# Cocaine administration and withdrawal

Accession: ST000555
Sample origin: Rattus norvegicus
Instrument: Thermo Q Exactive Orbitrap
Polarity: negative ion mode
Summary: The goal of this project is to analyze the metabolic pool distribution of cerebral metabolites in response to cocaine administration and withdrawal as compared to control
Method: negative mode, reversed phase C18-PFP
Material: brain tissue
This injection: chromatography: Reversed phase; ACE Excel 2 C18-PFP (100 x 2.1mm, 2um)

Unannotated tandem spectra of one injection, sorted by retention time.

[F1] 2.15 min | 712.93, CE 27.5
High:
356.14

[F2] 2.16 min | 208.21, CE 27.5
High:
164.05
Mid:
120.02
Low:
119.07 121.03 144.97 146.01 147.05 165.10 176.97 189.01 190.02 191.06 208.13

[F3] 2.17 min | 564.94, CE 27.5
High:
356.06
Low:
194.06 357.16

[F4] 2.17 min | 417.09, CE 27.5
High:
208.20
Low:
207.10

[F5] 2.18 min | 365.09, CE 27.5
High:
275.15
Mid:
203.05 317.12
Low:
161.05 245.07 274.52 287.03 305.14 347.10

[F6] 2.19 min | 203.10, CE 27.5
High:
159.05
Mid:
115.92
Low:
141.99 160.08 173.09 185.99 203.12

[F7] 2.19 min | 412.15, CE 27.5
High:
203.09 208.02
Mid:
207.10
Low:
159.13 204.18

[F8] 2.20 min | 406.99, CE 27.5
High:
203.13

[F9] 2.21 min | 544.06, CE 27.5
High:
203.02
Low:
159.08

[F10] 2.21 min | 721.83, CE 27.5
High:
518.20
Low:
380.25 431.11 446.39 447.24 500.04 512.83 516.47 517.14 609.74 618.70 658.44 662.39 672.03 676.32 677.26 698.71 700.53 702.13 703.25 704.15 705.00

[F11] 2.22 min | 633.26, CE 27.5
High:
429.10
Mid:
430.16
Low:
297.99 446.47

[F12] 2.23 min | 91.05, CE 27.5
High:
91.00
Low:
58.92 71.01 88.91

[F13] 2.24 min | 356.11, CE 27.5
High:
194.04

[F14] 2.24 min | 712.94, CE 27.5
High:
356.06

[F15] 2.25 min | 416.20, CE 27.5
High:
399.07
Low:
222.98 372.11 373.22 397.45 400.07

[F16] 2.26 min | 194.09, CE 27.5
High:
122.91 194.01
Mid:
134.90
Low:
91.17 106.98 122.22 123.91 135.97 152.06 176.91

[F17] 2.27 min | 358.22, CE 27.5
High:
121.92
Mid:
194.09 195.05
Low:
196.06 315.11

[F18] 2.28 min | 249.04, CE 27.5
High:
130.93
Low:
74.00 113.03 174.06 205.13

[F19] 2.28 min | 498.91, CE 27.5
High:
249.09

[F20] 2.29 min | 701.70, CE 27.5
High:
590.11 692.51
Mid:
670.54 683.55
Low:
426.49 558.88 568.09 568.80 580.94 590.87 599.08 647.01 657.15 661.66 671.53 677.54 678.49 679.37 684.60 686.73 693.53

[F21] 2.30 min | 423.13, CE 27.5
High:
217.05
Mid:
379.15
Low:
218.04 261.01 378.54 380.13 405.20

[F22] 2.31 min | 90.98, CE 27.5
High:
90.93
Low:
58.94 70.97 88.89

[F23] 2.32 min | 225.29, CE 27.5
High:
82.92 207.08
Mid:
81.02 142.96
Low:
84.02 102.05 125.15 137.05 143.94 151.11 178.97 180.97 181.89 192.07 196.23 208.17 209.02 210.19

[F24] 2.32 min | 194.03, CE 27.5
High:
122.94 194.05
Mid:
134.94
Low:
107.06 122.10 124.06 152.04

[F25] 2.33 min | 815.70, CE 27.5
High:
784.62 797.51 806.61
Mid:
785.52 788.70 792.92 793.86 798.23
Low:
426.28 446.13 658.95 753.99 755.04 770.25 772.38 775.83 776.55 789.42 791.61 796.32 799.02 800.96

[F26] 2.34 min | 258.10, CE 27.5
High:
199.01
Low:
178.07 240.15

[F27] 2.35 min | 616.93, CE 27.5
High:
258.00
Mid:
199.03
Low:
391.21 419.20 493.20 557.60 575.27 599.19

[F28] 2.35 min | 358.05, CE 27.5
High:
122.00
Low:
195.11 259.01 272.10 313.31 314.17 328.19 339.06 340.11 341.08 349.53

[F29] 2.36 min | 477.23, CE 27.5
High:
377.13
Mid:
378.17
Low:
459.15

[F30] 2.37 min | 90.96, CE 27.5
High:
90.93
Low:
58.94 70.94 89.01

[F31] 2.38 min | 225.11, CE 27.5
High:
82.96 207.16
Mid:
80.87 142.94
Low:
84.01 125.04 125.90 181.07 182.21 192.13 208.15 209.09 210.02

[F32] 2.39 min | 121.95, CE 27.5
High:
121.96
Low:
76.93 77.96

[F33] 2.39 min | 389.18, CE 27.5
High:
307.09 309.13
Mid:
233.07 263.19 277.05 308.31 310.12
Low:
165.09 194.98 201.18 231.15 234.14 245.23 248.11 264.28 265.20 278.19 289.17 290.19 345.15 371.99 374.08

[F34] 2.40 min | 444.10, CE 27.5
High:
400.19 427.03
Mid:
192.05 383.15
Low:
150.07 190.11 193.23 207.09 235.92 283.22 384.02 401.21 428.15 434.21

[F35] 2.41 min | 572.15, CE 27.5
High:
513.06
Low:
469.14 514.19 552.91 554.08

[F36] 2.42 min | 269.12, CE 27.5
High:
251.11
Mid:
130.94 225.07 255.10
Low:
112.98 124.12 128.94 149.96 175.99 181.10 194.14 207.11 226.07 252.25

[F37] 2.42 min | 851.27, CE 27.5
High:
820.20 833.17
Mid:
499.28 741.17 821.16 829.19 834.10 841.95
Low:
272.16 426.34 517.26 579.16 719.00 742.13 749.81 750.66 776.59 798.54 811.11 827.00 829.95 842.63

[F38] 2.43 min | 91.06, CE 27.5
High:
90.90
Low:
58.98 60.93 70.88 89.02

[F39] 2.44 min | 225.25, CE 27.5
High:
82.94 191.98
Mid:
143.02 193.05 207.05
Low:
80.91 84.04 125.00 129.93 144.04 181.04 182.14 197.02 208.19 209.10

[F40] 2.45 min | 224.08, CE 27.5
High:
191.98
Low:
83.02 181.14

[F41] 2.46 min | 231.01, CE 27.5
High:
73.94 156.06
Low:
157.11 170.88 187.05 188.19 189.15 213.05 214.03

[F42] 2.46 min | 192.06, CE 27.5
High:
150.03 191.97
Mid:
173.99
Low:
106.82 121.00 133.01 147.21 148.95 151.03 165.07 175.02

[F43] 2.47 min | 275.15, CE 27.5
High:
127.05
Mid:
231.07
Low:
108.95 128.03 147.00 148.06 213.99 230.03 232.07 251.99 256.00 257.21 260.14

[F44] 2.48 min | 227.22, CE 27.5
High:
73.93 82.98 97.89
Mid:
83.99 116.08 142.03 183.15 208.07 209.21
Low:
81.09 82.04 98.75 114.88 143.20 144.13 155.12 165.08 194.06 195.15 197.20 198.80 227.29

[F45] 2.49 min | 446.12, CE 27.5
High:
366.13
Mid:
364.15 367.11
Low:
177.11 219.80 220.99 320.58 327.20 329.27 334.22 355.27 365.06 372.07 401.06 402.16 427.11 428.07 429.06

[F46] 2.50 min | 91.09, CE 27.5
High:
90.86
Low:
58.99 70.98 89.03

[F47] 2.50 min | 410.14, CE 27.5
High:
216.94 350.96
Low:
167.08 172.81 187.23 218.17 219.00 240.92 305.12 307.22 320.99 337.03 344.72 352.13 365.08 366.17 367.07 379.12 391.01 392.20 393.24

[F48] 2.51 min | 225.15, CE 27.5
High:
82.97 207.15
Mid:
81.01 143.02
Low:
84.01 125.00 126.13 163.12 179.99 181.06 192.08 193.12 208.46 209.15 225.04

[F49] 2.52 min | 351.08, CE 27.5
High:
307.05
Mid:
263.08 308.17 333.10
Low:
264.01 288.50 289.11 290.17 334.16

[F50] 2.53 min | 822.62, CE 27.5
High:
791.73 804.63
Mid:
792.51 800.59 805.45 813.50
Low:
426.41 446.36 692.44 748.09 761.36 770.06 777.91 782.24 782.94 783.62 795.65 796.44 798.67 801.41 803.09 814.24

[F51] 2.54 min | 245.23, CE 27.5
High:
203.14
Low:
115.86 157.20 173.93 188.14 200.80 204.15 214.11 216.02 217.12 226.10 226.98

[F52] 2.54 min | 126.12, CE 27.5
High:
126.07
Low:
125.06

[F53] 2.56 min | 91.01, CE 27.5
High:
91.02
Low:
58.99 70.97 88.95

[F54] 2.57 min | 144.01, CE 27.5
High:
144.01
Low:
99.03 99.99 125.00 126.06

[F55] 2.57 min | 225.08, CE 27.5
High:
82.92 207.12
Mid:
81.01 143.03 209.06
Low:
125.11 126.12 181.03 192.05 208.38 210.09 225.13

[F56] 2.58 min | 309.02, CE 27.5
High:
265.00

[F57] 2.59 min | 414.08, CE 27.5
High:
397.10
Mid:
189.98 341.09 353.11 396.24
Low:
147.85 192.06 223.13 275.07 293.19 294.06 311.13 323.11 334.15 342.13 352.30 354.14 355.19 370.18 378.11 379.03 398.10

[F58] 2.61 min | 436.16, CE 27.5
High:
419.06
Mid:
420.18
Low:
245.05 333.08 341.02 342.12 360.06 361.05 363.07 376.94 378.18

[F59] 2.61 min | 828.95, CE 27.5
High:
414.16
Low:
292.57 323.26 341.16 353.20 378.17 396.23 397.07 783.55 797.10 798.00 812.32

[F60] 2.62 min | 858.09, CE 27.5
High:
827.16 840.28
Mid:
828.00 836.32 849.02
Low:
426.23 517.23 692.48 726.36 747.95 748.81 756.69 805.20 818.13 818.81 830.87 831.62 834.21 835.38 837.02 839.12 841.06

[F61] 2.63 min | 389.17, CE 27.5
High:
307.02
Mid:
263.14 289.10 308.12
Low:
195.06 230.12 231.16 233.04 245.20 248.04 264.15 274.08 275.20 277.02 290.14 292.05 309.13 373.98

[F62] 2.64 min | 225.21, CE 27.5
High:
82.93 206.99
Mid:
80.90 143.08 209.14
Low:
83.95 125.06 126.02 144.00 180.96 182.07 192.11 208.23 210.10

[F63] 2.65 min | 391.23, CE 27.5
High:
308.07
Mid:
264.10 271.03 307.17 309.10
Low:
195.05 231.05 232.16 233.16 234.01 245.14 246.18 248.11 249.11 263.07 265.18 278.17 289.11 290.10 293.04 310.11 375.08
